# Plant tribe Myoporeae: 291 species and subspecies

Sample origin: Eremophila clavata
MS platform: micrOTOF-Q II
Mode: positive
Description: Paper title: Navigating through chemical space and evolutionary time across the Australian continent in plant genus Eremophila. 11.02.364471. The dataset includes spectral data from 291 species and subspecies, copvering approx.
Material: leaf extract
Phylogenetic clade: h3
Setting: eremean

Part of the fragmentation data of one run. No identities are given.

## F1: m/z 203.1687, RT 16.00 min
| m/z | rel. int. |
|---|---|
| 81.070 | 30 |
| 91.054 | 46 |
| 93.070 | 21 |
| 95.086 | 27 |
| 105.070 | 100 |
| 107.085 | 18 |
| 109.101 | 24 |
| 119.085 | 52 |
| 133.101 | 46 |
| 147.116 | 60 |

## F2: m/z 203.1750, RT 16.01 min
| m/z | rel. int. |
|---|---|
| 67.054 | 19 |
| 81.069 | 23 |
| 91.055 | 35 |
| 93.070 | 21 |
| 95.086 | 27 |
| 105.070 | 100 |
| 107.085 | 18 |
| 119.086 | 48 |
| 133.101 | 38 |
| 147.116 | 52 |

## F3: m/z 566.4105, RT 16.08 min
| m/z | rel. int. |
|---|---|
| 86.097 | 28 |
| 199.182 | 20 |
| 227.176 | 59 |
| 295.243 | 9 |
| 340.257 | 100 |
| 341.264 | 27 |
| 425.346 | 20 |
| 426.352 | 13 |
| 453.345 | 55 |
| 454.350 | 14 |

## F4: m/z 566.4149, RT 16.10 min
| m/z | rel. int. |
|---|---|
| 86.095 | 29 |
| 199.183 | 10 |
| 227.175 | 73 |
| 295.231 | 7 |
| 340.259 | 100 |
| 341.260 | 16 |
| 408.319 | 10 |
| 425.347 | 25 |
| 453.343 | 40 |
| 454.356 | 13 |

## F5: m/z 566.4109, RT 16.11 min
| m/z | rel. int. |
|---|---|
| 86.096 | 36 |
| 199.179 | 23 |
| 227.175 | 83 |
| 228.179 | 17 |
| 340.260 | 100 |
| 341.264 | 20 |
| 425.348 | 20 |
| 453.347 | 49 |
| 454.346 | 17 |
| 538.436 | 11 |

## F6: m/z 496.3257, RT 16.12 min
| m/z | rel. int. |
|---|---|
| 104.106 | 39 |
| 181.121 | 5 |
| 184.073 | 100 |
| 185.080 | 10 |
| 289.230 | 5 |
| 313.272 | 5 |
| 478.321 | 7 |

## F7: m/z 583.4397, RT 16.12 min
| m/z | rel. int. |
|---|---|
| 199.181 | 13 |
| 227.174 | 34 |
| 340.261 | 82 |
| 425.351 | 26 |
| 453.344 | 100 |
| 454.345 | 33 |
| 538.426 | 24 |
| 566.421 | 76 |
| 567.434 | 16 |
| 567.518 | 10 |

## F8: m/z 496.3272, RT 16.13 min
| m/z | rel. int. |
|---|---|
| 86.096 | 9 |
| 104.107 | 76 |
| 109.094 | 5 |
| 175.130 | 5 |
| 184.074 | 100 |
| 185.074 | 5 |
| 313.275 | 13 |
| 478.320 | 8 |
| 496.334 | 60 |

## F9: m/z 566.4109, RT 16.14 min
| m/z | rel. int. |
|---|---|
| 86.098 | 29 |
| 199.180 | 23 |
| 227.177 | 71 |
| 228.182 | 12 |
| 340.261 | 100 |
| 341.266 | 17 |
| 425.348 | 19 |
| 453.345 | 58 |
| 454.348 | 20 |
| 538.436 | 11 |

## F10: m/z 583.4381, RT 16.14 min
| m/z | rel. int. |
|---|---|
| 227.171 | 39 |
| 340.261 | 100 |
| 341.268 | 14 |
| 425.352 | 18 |
| 453.341 | 98 |
| 454.339 | 38 |
| 538.426 | 22 |
| 539.440 | 11 |
| 566.431 | 44 |
| 567.429 | 20 |

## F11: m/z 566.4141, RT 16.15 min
| m/z | rel. int. |
|---|---|
| 86.096 | 27 |
| 199.181 | 17 |
| 227.176 | 76 |
| 295.238 | 9 |
| 340.261 | 100 |
| 341.263 | 22 |
| 425.346 | 17 |
| 453.341 | 53 |
| 454.352 | 11 |
| 538.440 | 10 |

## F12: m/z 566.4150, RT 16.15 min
| m/z | rel. int. |
|---|---|
| 86.095 | 24 |
| 199.179 | 16 |
| 227.176 | 77 |
| 228.179 | 10 |
| 340.260 | 100 |
| 341.262 | 23 |
| 425.350 | 20 |
| 453.344 | 48 |
| 454.339 | 18 |
| 538.432 | 9 |

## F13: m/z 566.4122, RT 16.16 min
| m/z | rel. int. |
|---|---|
| 86.096 | 30 |
| 199.181 | 12 |
| 227.177 | 58 |
| 295.237 | 12 |
| 340.259 | 100 |
| 408.319 | 13 |
| 425.347 | 17 |
| 453.346 | 45 |
| 454.348 | 15 |
| 538.435 | 12 |

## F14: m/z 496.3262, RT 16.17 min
| m/z | rel. int. |
|---|---|
| 86.094 | 3 |
| 95.083 | 3 |
| 104.107 | 79 |
| 105.111 | 4 |
| 124.990 | 3 |
| 184.074 | 100 |
| 185.088 | 3 |
| 313.267 | 4 |
| 313.328 | 3 |
| 478.322 | 7 |

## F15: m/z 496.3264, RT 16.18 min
| m/z | rel. int. |
|---|---|
| 86.096 | 6 |
| 93.069 | 2 |
| 104.107 | 78 |
| 184.074 | 100 |
| 185.076 | 6 |
| 191.176 | 2 |
| 313.282 | 3 |
| 478.333 | 6 |
| 479.310 | 3 |
| 479.373 | 2 |

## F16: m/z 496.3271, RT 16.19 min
| m/z | rel. int. |
|---|---|
| 86.096 | 6 |
| 104.107 | 70 |
| 105.113 | 3 |
| 125.003 | 3 |
| 184.074 | 100 |
| 185.078 | 6 |
| 258.107 | 7 |
| 313.271 | 5 |
| 478.333 | 7 |
| 478.384 | 5 |

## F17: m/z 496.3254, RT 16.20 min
| m/z | rel. int. |
|---|---|
| 65.043 | 2 |
| 86.095 | 8 |
| 104.107 | 71 |
| 105.107 | 4 |
| 125.001 | 3 |
| 184.073 | 100 |
| 185.077 | 10 |
| 258.115 | 4 |
| 313.280 | 5 |
| 478.321 | 6 |

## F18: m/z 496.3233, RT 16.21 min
| m/z | rel. int. |
|---|---|
| 86.096 | 11 |
| 104.108 | 88 |
| 105.110 | 10 |
| 125.002 | 4 |
| 184.073 | 100 |
| 185.083 | 5 |
| 258.105 | 4 |
| 477.316 | 3 |
| 478.346 | 8 |
| 479.332 | 3 |

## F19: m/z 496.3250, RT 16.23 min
| m/z | rel. int. |
|---|---|
| 86.098 | 3 |
| 104.107 | 93 |
| 105.114 | 4 |
| 184.073 | 100 |
| 185.077 | 8 |
| 258.114 | 3 |
| 313.270 | 3 |
| 420.296 | 2 |
| 478.326 | 8 |
| 479.325 | 3 |

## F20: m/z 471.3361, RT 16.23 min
| m/z | rel. int. |
|---|---|
| 189.171 | 35 |
| 191.171 | 57 |
| 207.181 | 29 |
| 217.155 | 35 |
| 235.167 | 100 |
| 235.286 | 31 |
| 407.327 | 37 |
| 409.331 | 36 |
| 425.340 | 72 |
| 427.350 | 37 |

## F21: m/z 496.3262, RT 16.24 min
| m/z | rel. int. |
|---|---|
| 86.096 | 8 |
| 104.106 | 71 |
| 105.112 | 4 |
| 184.073 | 100 |
| 185.078 | 8 |
| 219.069 | 2 |
| 258.107 | 4 |
| 329.225 | 2 |
| 478.326 | 8 |
| 479.332 | 3 |

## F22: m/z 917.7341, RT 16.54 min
| m/z | rel. int. |
|---|---|
| 191.182 | 4 |
| 261.217 | 5 |
| 357.357 | 4 |
| 405.341 | 8 |
| 423.361 | 100 |
| 424.367 | 28 |
| 439.342 | 4 |
| 441.376 | 29 |
| 442.386 | 11 |
| 639.874 | 5 |

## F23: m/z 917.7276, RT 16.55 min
| m/z | rel. int. |
|---|---|
| 191.182 | 4 |
| 405.346 | 10 |
| 406.350 | 5 |
| 423.358 | 100 |
| 424.364 | 25 |
| 424.463 | 6 |
| 425.357 | 8 |
| 441.381 | 20 |
| 441.443 | 8 |
| 442.376 | 11 |

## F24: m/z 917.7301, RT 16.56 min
| m/z | rel. int. |
|---|---|
| 160.039 | 4 |
| 189.167 | 4 |
| 405.349 | 7 |
| 405.418 | 4 |
| 406.354 | 7 |
| 423.362 | 100 |
| 424.365 | 28 |
| 424.497 | 5 |
| 441.369 | 26 |
| 442.375 | 11 |

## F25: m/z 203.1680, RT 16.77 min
| m/z | rel. int. |
|---|---|
| 67.053 | 20 |
| 69.068 | 10 |
| 79.055 | 20 |
| 81.070 | 67 |
| 93.070 | 42 |
| 95.085 | 11 |
| 105.067 | 13 |
| 107.087 | 38 |
| 123.117 | 100 |
| 135.119 | 51 |

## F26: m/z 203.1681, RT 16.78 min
| m/z | rel. int. |
|---|---|
| 67.055 | 15 |
| 79.053 | 33 |
| 81.070 | 89 |
| 93.069 | 54 |
| 95.087 | 29 |
| 105.071 | 22 |
| 107.086 | 61 |
| 119.089 | 23 |
| 123.117 | 100 |
| 135.117 | 62 |

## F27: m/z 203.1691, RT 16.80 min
| m/z | rel. int. |
|---|---|
| 79.052 | 16 |
| 81.068 | 79 |
| 91.055 | 20 |
| 93.070 | 54 |
| 95.086 | 42 |
| 105.068 | 26 |
| 107.085 | 37 |
| 119.084 | 16 |
| 123.117 | 100 |
| 135.115 | 61 |

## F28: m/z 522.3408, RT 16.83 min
| m/z | rel. int. |
|---|---|
| 104.106 | 69 |
| 105.108 | 6 |
| 184.074 | 100 |
| 185.068 | 5 |
| 258.103 | 5 |
| 504.341 | 4 |
| 505.332 | 8 |

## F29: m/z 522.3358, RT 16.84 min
| m/z | rel. int. |
|---|---|
| 86.096 | 6 |
| 104.107 | 100 |
| 105.110 | 18 |
| 184.076 | 80 |
| 258.104 | 5 |
| 504.343 | 12 |

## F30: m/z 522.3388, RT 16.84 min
| m/z | rel. int. |
|---|---|
| 86.100 | 5 |
| 104.107 | 72 |
| 184.074 | 100 |
| 185.082 | 8 |
| 230.091 | 6 |
| 339.322 | 7 |
| 504.356 | 8 |

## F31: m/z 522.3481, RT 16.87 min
| m/z | rel. int. |
|---|---|
| 86.094 | 11 |
| 104.107 | 62 |
| 105.109 | 4 |
| 184.072 | 100 |
| 185.076 | 7 |
| 339.296 | 4 |
| 422.185 | 6 |
| 504.342 | 7 |

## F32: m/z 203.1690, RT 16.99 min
| m/z | rel. int. |
|---|---|
| 69.069 | 20 |
| 79.054 | 36 |
| 81.068 | 47 |
| 93.070 | 85 |
| 95.085 | 15 |
| 105.071 | 32 |
| 107.085 | 46 |
| 121.100 | 100 |
| 123.113 | 16 |
| 135.119 | 19 |

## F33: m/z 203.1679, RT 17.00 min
| m/z | rel. int. |
|---|---|
| 67.054 | 21 |
| 81.068 | 50 |
| 91.054 | 30 |
| 93.070 | 97 |
| 95.093 | 19 |
| 105.068 | 41 |
| 107.086 | 33 |
| 109.102 | 18 |
| 119.087 | 23 |
| 121.100 | 100 |

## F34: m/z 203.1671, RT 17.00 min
| m/z | rel. int. |
|---|---|
| 67.053 | 18 |
| 79.053 | 18 |
| 81.070 | 37 |
| 91.057 | 26 |
| 93.070 | 79 |
| 95.086 | 31 |
| 105.070 | 33 |
| 107.086 | 38 |
| 109.102 | 23 |
| 121.101 | 100 |

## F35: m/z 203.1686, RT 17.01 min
| m/z | rel. int. |
|---|---|
| 79.053 | 32 |
| 81.068 | 41 |
| 91.053 | 33 |
| 93.069 | 100 |
| 95.084 | 42 |
| 105.069 | 31 |
| 107.085 | 28 |
| 119.085 | 31 |
| 121.102 | 91 |
| 147.117 | 26 |

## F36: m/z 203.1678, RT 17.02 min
| m/z | rel. int. |
|---|---|
| 67.053 | 20 |
| 79.054 | 25 |
| 81.070 | 46 |
| 91.055 | 22 |
| 93.070 | 72 |
| 95.085 | 44 |
| 105.070 | 37 |
| 109.100 | 27 |
| 121.100 | 100 |
| 147.116 | 26 |

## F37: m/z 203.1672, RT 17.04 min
| m/z | rel. int. |
|---|---|
| 81.068 | 49 |
| 91.054 | 52 |
| 93.070 | 100 |
| 95.085 | 75 |
| 105.070 | 56 |
| 107.085 | 38 |
| 109.100 | 34 |
| 119.085 | 37 |
| 121.101 | 82 |
| 147.115 | 33 |

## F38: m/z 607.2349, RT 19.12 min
| m/z | rel. int. |
|---|---|
| 547.223 | 100 |
| 580.341 | 68 |

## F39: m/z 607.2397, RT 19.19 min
| m/z | rel. int. |
|---|---|
| 547.235 | 100 |
| 547.458 | 37 |
| 548.251 | 43 |
| 579.266 | 55 |

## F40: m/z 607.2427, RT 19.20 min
| m/z | rel. int. |
|---|---|
| 295.192 | 31 |
| 519.245 | 34 |
| 547.235 | 100 |
| 548.233 | 39 |
| 579.283 | 72 |
| 580.250 | 40 |

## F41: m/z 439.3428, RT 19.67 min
| m/z | rel. int. |
|---|---|
| 95.083 | 17 |
| 107.085 | 12 |
| 109.102 | 11 |
| 135.119 | 11 |
| 177.161 | 13 |
| 189.164 | 33 |
| 191.178 | 50 |
| 203.179 | 100 |
| 205.196 | 22 |
| 249.182 | 32 |

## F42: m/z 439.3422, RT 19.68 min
| m/z | rel. int. |
|---|---|
| 95.086 | 21 |
| 109.103 | 15 |
| 121.102 | 22 |
| 135.117 | 23 |
| 149.134 | 19 |
| 189.164 | 41 |
| 191.180 | 53 |
| 201.161 | 14 |
| 203.180 | 100 |
| 249.185 | 26 |

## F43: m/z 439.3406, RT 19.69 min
| m/z | rel. int. |
|---|---|
| 95.085 | 24 |
| 107.088 | 18 |
| 109.101 | 20 |
| 123.116 | 16 |
| 189.162 | 46 |
| 191.178 | 80 |
| 192.183 | 23 |
| 203.178 | 100 |
| 205.192 | 34 |
| 249.183 | 21 |

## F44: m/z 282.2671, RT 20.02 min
| m/z | rel. int. |
|---|---|
| 69.070 | 100 |
| 71.084 | 32 |
| 81.070 | 27 |
| 83.085 | 97 |
| 95.085 | 31 |
| 97.102 | 78 |
| 111.079 | 28 |
| 111.116 | 30 |
| 114.089 | 32 |
| 135.116 | 27 |

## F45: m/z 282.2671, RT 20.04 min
| m/z | rel. int. |
|---|---|
| 69.070 | 96 |
| 71.084 | 34 |
| 81.069 | 38 |
| 83.085 | 100 |
| 95.085 | 35 |
| 97.064 | 30 |
| 97.101 | 90 |
| 100.075 | 35 |
| 111.080 | 29 |
| 114.093 | 37 |

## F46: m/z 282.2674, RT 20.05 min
| m/z | rel. int. |
|---|---|
| 69.069 | 86 |
| 71.085 | 35 |
| 81.069 | 42 |
| 83.085 | 100 |
| 93.069 | 35 |
| 95.086 | 39 |
| 97.102 | 57 |
| 100.075 | 28 |
| 111.080 | 29 |
| 114.091 | 32 |

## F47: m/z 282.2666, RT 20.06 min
| m/z | rel. int. |
|---|---|
| 69.069 | 79 |
| 71.087 | 23 |
| 81.069 | 31 |
| 83.085 | 100 |
| 93.070 | 24 |
| 95.086 | 39 |
| 97.101 | 69 |
| 100.076 | 33 |
| 111.080 | 23 |
| 114.091 | 37 |

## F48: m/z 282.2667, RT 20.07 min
| m/z | rel. int. |
|---|---|
| 69.069 | 100 |
| 71.085 | 33 |
| 81.069 | 34 |
| 83.085 | 95 |
| 86.060 | 28 |
| 93.069 | 31 |
| 95.086 | 42 |
| 97.102 | 67 |
| 100.074 | 42 |
| 135.116 | 29 |

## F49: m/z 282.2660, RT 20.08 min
| m/z | rel. int. |
|---|---|
| 69.069 | 100 |
| 71.085 | 41 |
| 81.069 | 35 |
| 83.085 | 94 |
| 95.086 | 38 |
| 97.065 | 26 |
| 97.101 | 74 |
| 100.076 | 37 |
| 107.085 | 31 |
| 114.090 | 34 |

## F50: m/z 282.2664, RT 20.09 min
| m/z | rel. int. |
|---|---|
| 69.069 | 78 |
| 81.069 | 40 |
| 83.085 | 100 |
| 95.084 | 34 |
| 97.100 | 54 |
| 100.075 | 33 |
| 111.080 | 27 |
| 121.102 | 29 |
| 125.095 | 22 |
| 135.116 | 22 |

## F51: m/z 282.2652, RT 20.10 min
| m/z | rel. int. |
|---|---|
| 69.069 | 73 |
| 71.084 | 37 |
| 81.069 | 24 |
| 83.086 | 100 |
| 95.085 | 25 |
| 97.102 | 54 |
| 100.076 | 27 |
| 107.084 | 26 |
| 114.092 | 30 |
| 121.103 | 26 |

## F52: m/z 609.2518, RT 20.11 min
| m/z | rel. int. |
|---|---|
| 157.096 | 62 |
| 515.224 | 54 |
| 591.243 | 100 |

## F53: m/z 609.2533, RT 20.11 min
| m/z | rel. int. |
|---|---|
| 438.353 | 100 |
| 515.274 | 96 |
| 537.130 | 100 |

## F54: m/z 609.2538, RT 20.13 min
| m/z | rel. int. |
|---|---|
| 591.258 | 100 |
| 592.271 | 42 |

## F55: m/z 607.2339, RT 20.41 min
| m/z | rel. int. |
|---|---|
| 441.516 | 100 |
| 491.798 | 92 |
| 589.296 | 94 |

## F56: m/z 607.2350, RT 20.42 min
| m/z | rel. int. |
|---|---|
| 182.988 | 83 |
| 241.178 | 90 |
| 463.502 | 100 |
| 547.236 | 97 |

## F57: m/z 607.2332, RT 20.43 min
| m/z | rel. int. |
|---|---|
| 429.323 | 53 |
| 547.236 | 100 |

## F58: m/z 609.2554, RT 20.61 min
| m/z | rel. int. |
|---|---|
| 401.281 | 33 |
| 591.262 | 100 |
| 592.260 | 44 |

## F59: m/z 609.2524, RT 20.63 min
| m/z | rel. int. |
|---|---|
| 531.234 | 17 |
| 559.099 | 14 |
| 591.262 | 100 |
| 592.258 | 45 |

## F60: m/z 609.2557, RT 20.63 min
| m/z | rel. int. |
|---|---|
| 474.358 | 19 |
| 528.571 | 17 |
| 531.239 | 20 |
| 549.262 | 20 |
| 559.239 | 35 |
| 577.237 | 22 |
| 591.262 | 100 |
| 592.256 | 40 |
| 593.270 | 20 |

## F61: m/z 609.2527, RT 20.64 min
| m/z | rel. int. |
|---|---|
| 331.261 | 11 |
| 531.262 | 16 |
| 559.271 | 18 |
| 591.261 | 100 |
| 592.244 | 53 |
| 593.264 | 14 |
| 605.735 | 12 |

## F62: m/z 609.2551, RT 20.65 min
| m/z | rel. int. |
|---|---|
| 476.243 | 8 |
| 531.244 | 31 |
| 532.307 | 9 |
| 533.222 | 9 |
| 550.251 | 9 |
| 559.242 | 16 |
| 591.258 | 100 |
| 591.370 | 21 |
| 592.261 | 44 |
| 592.359 | 11 |

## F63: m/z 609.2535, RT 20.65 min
| m/z | rel. int. |
|---|---|
| 287.187 | 6 |
| 531.232 | 18 |
| 532.224 | 7 |
| 548.196 | 6 |
| 550.254 | 14 |
| 559.222 | 11 |
| 591.261 | 100 |
| 591.400 | 12 |
| 592.253 | 38 |
| 593.265 | 12 |

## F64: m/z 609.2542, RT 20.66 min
| m/z | rel. int. |
|---|---|
| 286.140 | 6 |
| 531.253 | 9 |
| 532.247 | 7 |
| 550.248 | 7 |
| 559.230 | 13 |
| 560.236 | 7 |
| 577.242 | 8 |
| 591.260 | 100 |
| 592.274 | 33 |
| 593.273 | 11 |

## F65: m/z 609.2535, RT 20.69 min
| m/z | rel. int. |
|---|---|
| 531.236 | 15 |
| 550.244 | 7 |
| 551.250 | 6 |
| 559.238 | 9 |
| 577.231 | 7 |
| 591.256 | 100 |
| 592.263 | 45 |
| 593.270 | 6 |

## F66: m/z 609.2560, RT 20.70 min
| m/z | rel. int. |
|---|---|
| 531.242 | 17 |
| 532.244 | 8 |
| 549.270 | 9 |
| 549.324 | 11 |
| 550.250 | 8 |
| 559.230 | 13 |
| 577.244 | 9 |
| 591.259 | 100 |
| 592.259 | 41 |
| 593.268 | 9 |

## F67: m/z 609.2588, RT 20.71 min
| m/z | rel. int. |
|---|---|
| 515.257 | 7 |
| 531.246 | 14 |
| 531.335 | 7 |
| 532.220 | 9 |
| 549.238 | 8 |
| 559.239 | 9 |
| 591.258 | 100 |
| 592.263 | 34 |
| 593.267 | 8 |
| 594.265 | 7 |

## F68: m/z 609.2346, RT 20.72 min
| m/z | rel. int. |
|---|---|
| 396.274 | 7 |
| 531.245 | 17 |
| 532.235 | 11 |
| 550.249 | 7 |
| 557.299 | 9 |
| 559.226 | 10 |
| 591.257 | 100 |
| 592.274 | 34 |
| 593.278 | 12 |
| 594.269 | 10 |

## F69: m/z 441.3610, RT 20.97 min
| m/z | rel. int. |
|---|---|
| 95.086 | 42 |
| 109.100 | 37 |
| 121.100 | 29 |
| 135.115 | 24 |
| 163.147 | 33 |
| 191.179 | 100 |
| 203.179 | 30 |
| 217.195 | 62 |
| 235.206 | 48 |
| 425.379 | 23 |

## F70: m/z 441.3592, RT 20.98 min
| m/z | rel. int. |
|---|---|
| 95.085 | 62 |
| 107.084 | 34 |
| 109.101 | 55 |
| 163.148 | 38 |
| 177.163 | 46 |
| 191.181 | 100 |
| 203.176 | 53 |
| 217.194 | 66 |
| 235.207 | 65 |
| 425.373 | 47 |

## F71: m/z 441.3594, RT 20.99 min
| m/z | rel. int. |
|---|---|
| 95.086 | 60 |
| 121.100 | 30 |
| 149.131 | 34 |
| 163.146 | 30 |
| 177.163 | 24 |
| 191.179 | 100 |
| 203.182 | 41 |
| 217.195 | 50 |
| 235.206 | 43 |
| 425.378 | 39 |

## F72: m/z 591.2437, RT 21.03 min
| m/z | rel. int. |
|---|---|
| 119.078 | 100 |

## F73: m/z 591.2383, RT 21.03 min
| m/z | rel. int. |
|---|---|
| 179.136 | 100 |
| 217.220 | 94 |

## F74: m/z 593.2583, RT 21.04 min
| m/z | rel. int. |
|---|---|
| 431.516 | 11 |
| 591.257 | 100 |

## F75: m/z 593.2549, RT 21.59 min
| m/z | rel. int. |
|---|---|
| 217.144 | 60 |
| 282.309 | 55 |
| 462.207 | 54 |
| 533.247 | 100 |

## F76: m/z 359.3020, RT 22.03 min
| m/z | rel. int. |
|---|---|
| 67.055 | 20 |
| 69.069 | 23 |
| 71.085 | 100 |
| 81.069 | 50 |
| 83.084 | 50 |
| 85.099 | 91 |
| 95.084 | 75 |
| 99.118 | 28 |
| 109.101 | 38 |
| 341.299 | 21 |

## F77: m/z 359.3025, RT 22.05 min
| m/z | rel. int. |
|---|---|
| 67.052 | 28 |
| 71.086 | 100 |
| 81.069 | 33 |
| 83.085 | 31 |
| 85.101 | 100 |
| 95.086 | 82 |
| 97.100 | 33 |
| 99.116 | 19 |
| 109.101 | 47 |
| 123.116 | 25 |

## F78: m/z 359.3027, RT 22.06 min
| m/z | rel. int. |
|---|---|
| 71.085 | 100 |
| 81.069 | 40 |
| 83.084 | 65 |
| 85.100 | 94 |
| 95.085 | 78 |
| 97.102 | 48 |
| 109.102 | 51 |
| 123.117 | 38 |
| 267.268 | 31 |
| 341.304 | 35 |

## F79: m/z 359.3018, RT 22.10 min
| m/z | rel. int. |
|---|---|
| 69.068 | 17 |
| 71.085 | 100 |
| 81.068 | 39 |
| 83.085 | 28 |
| 85.100 | 84 |
| 95.085 | 92 |
| 97.101 | 48 |
| 109.101 | 44 |
| 123.115 | 23 |
| 267.267 | 18 |

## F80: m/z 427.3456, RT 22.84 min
| m/z | rel. int. |
|---|---|
| 95.086 | 51 |
| 105.066 | 34 |
| 121.103 | 41 |
| 135.113 | 32 |
| 175.153 | 37 |
| 177.166 | 100 |
| 186.152 | 40 |
| 219.170 | 41 |
| 221.161 | 32 |
| 273.220 | 44 |

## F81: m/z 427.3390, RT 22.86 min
| m/z | rel. int. |
|---|---|
| 135.116 | 59 |
| 149.134 | 45 |
| 159.114 | 38 |
| 177.162 | 73 |
| 191.172 | 37 |
| 219.173 | 100 |
| 233.189 | 70 |
| 235.170 | 35 |
| 273.222 | 94 |
| 274.221 | 35 |

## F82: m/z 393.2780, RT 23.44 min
| m/z | rel. int. |
|---|---|
| 149.025 | 11 |
| 150.028 | 5 |
| 210.106 | 4 |
| 221.081 | 3 |
| 315.203 | 4 |
| 357.201 | 4 |
| 375.279 | 4 |
| 376.259 | 100 |
| 377.262 | 33 |
| 378.295 | 5 |

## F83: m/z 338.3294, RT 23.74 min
| m/z | rel. int. |
|---|---|
| 69.069 | 71 |
| 71.085 | 43 |
| 81.068 | 51 |
| 83.085 | 72 |
| 95.087 | 33 |
| 97.102 | 100 |
| 100.074 | 44 |
| 109.099 | 38 |
| 111.116 | 47 |
| 114.093 | 38 |

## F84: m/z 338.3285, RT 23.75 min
| m/z | rel. int. |
|---|---|
| 69.068 | 71 |
| 71.085 | 35 |
| 81.069 | 37 |
| 83.085 | 100 |
| 95.086 | 36 |
| 97.064 | 34 |
| 97.100 | 75 |
| 100.076 | 38 |
| 111.116 | 46 |
| 114.089 | 35 |

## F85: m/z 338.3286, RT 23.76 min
| m/z | rel. int. |
|---|---|
| 69.069 | 100 |
| 71.085 | 45 |
| 81.070 | 47 |
| 83.085 | 89 |
| 95.084 | 71 |
| 97.063 | 36 |
| 97.102 | 95 |
| 111.080 | 46 |
| 114.091 | 41 |
| 149.132 | 40 |

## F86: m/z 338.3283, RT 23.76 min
| m/z | rel. int. |
|---|---|
| 69.070 | 52 |
| 71.084 | 31 |
| 81.069 | 45 |
| 83.085 | 100 |
| 85.100 | 30 |
| 95.086 | 30 |
| 97.101 | 67 |
| 100.076 | 39 |
| 111.078 | 26 |
| 114.092 | 33 |

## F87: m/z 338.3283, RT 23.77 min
| m/z | rel. int. |
|---|---|
| 69.069 | 59 |
| 71.085 | 48 |
| 81.069 | 34 |
| 83.084 | 100 |
| 95.085 | 37 |
| 97.064 | 31 |
| 97.101 | 82 |
| 100.075 | 44 |
| 111.116 | 32 |
| 114.089 | 36 |

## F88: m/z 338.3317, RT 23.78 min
| m/z | rel. int. |
|---|---|
| 69.069 | 73 |
| 71.086 | 44 |
| 81.068 | 32 |
| 83.084 | 100 |
| 97.065 | 37 |
| 97.101 | 84 |
| 100.076 | 32 |
| 111.079 | 30 |
| 111.117 | 31 |
| 114.089 | 31 |

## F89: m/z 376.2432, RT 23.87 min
| m/z | rel. int. |
|---|---|
| 209.120 | 29 |
| 219.121 | 27 |
| 292.197 | 60 |
| 292.239 | 51 |
| 293.189 | 50 |
| 302.183 | 100 |
| 374.248 | 28 |

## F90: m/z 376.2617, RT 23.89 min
| m/z | rel. int. |
|---|---|
| 209.129 | 7 |
| 218.134 | 5 |
| 292.205 | 8 |
| 293.192 | 9 |
| 302.179 | 13 |
| 358.238 | 6 |
| 376.259 | 100 |

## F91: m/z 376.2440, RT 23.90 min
| m/z | rel. int. |
|---|---|
| 209.126 | 69 |
| 218.123 | 44 |
| 275.183 | 40 |
| 292.205 | 100 |
| 293.182 | 88 |
| 302.181 | 77 |

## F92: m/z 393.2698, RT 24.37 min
| m/z | rel. int. |
|---|---|
| 292.244 | 3 |
| 376.259 | 100 |
| 377.265 | 22 |
| 378.255 | 4 |

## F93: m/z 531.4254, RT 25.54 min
| m/z | rel. int. |
|---|---|
| 89.058 | 100 |

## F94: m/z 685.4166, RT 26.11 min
| m/z | rel. int. |
|---|---|
| 685.429 | 100 |
| 685.703 | 5 |
| 685.839 | 7 |

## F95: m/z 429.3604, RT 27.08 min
| m/z | rel. int. |
|---|---|
| 71.083 | 15 |
| 85.099 | 12 |
| 95.081 | 8 |
| 163.116 | 13 |
| 165.091 | 100 |
| 177.093 | 11 |
| 191.110 | 11 |
| 205.117 | 13 |
| 219.136 | 11 |
| 233.145 | 7 |

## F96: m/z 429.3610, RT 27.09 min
| m/z | rel. int. |
|---|---|
| 71.086 | 10 |
| 163.113 | 34 |
| 165.091 | 100 |
| 175.107 | 8 |
| 177.092 | 15 |
| 191.111 | 11 |
| 205.120 | 22 |
| 219.137 | 10 |
| 233.148 | 13 |
| 247.166 | 10 |

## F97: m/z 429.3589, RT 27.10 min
| m/z | rel. int. |
|---|---|
| 95.085 | 8 |
| 137.135 | 7 |
| 149.094 | 10 |
| 163.111 | 28 |
| 165.091 | 100 |
| 166.088 | 14 |
| 177.089 | 19 |
| 191.107 | 12 |
| 205.124 | 19 |
| 219.142 | 12 |

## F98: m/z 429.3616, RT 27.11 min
| m/z | rel. int. |
|---|---|
| 71.082 | 9 |
| 81.069 | 9 |
| 163.110 | 16 |
| 165.089 | 100 |
| 166.095 | 8 |
| 177.091 | 13 |
| 191.120 | 15 |
| 205.120 | 10 |
| 219.135 | 10 |
| 303.227 | 11 |

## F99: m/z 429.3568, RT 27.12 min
| m/z | rel. int. |
|---|---|
| 149.097 | 12 |
| 163.111 | 28 |
| 165.091 | 100 |
| 175.108 | 11 |
| 177.092 | 13 |
| 178.091 | 7 |
| 191.104 | 8 |
| 205.117 | 14 |
| 219.142 | 11 |
| 261.174 | 8 |
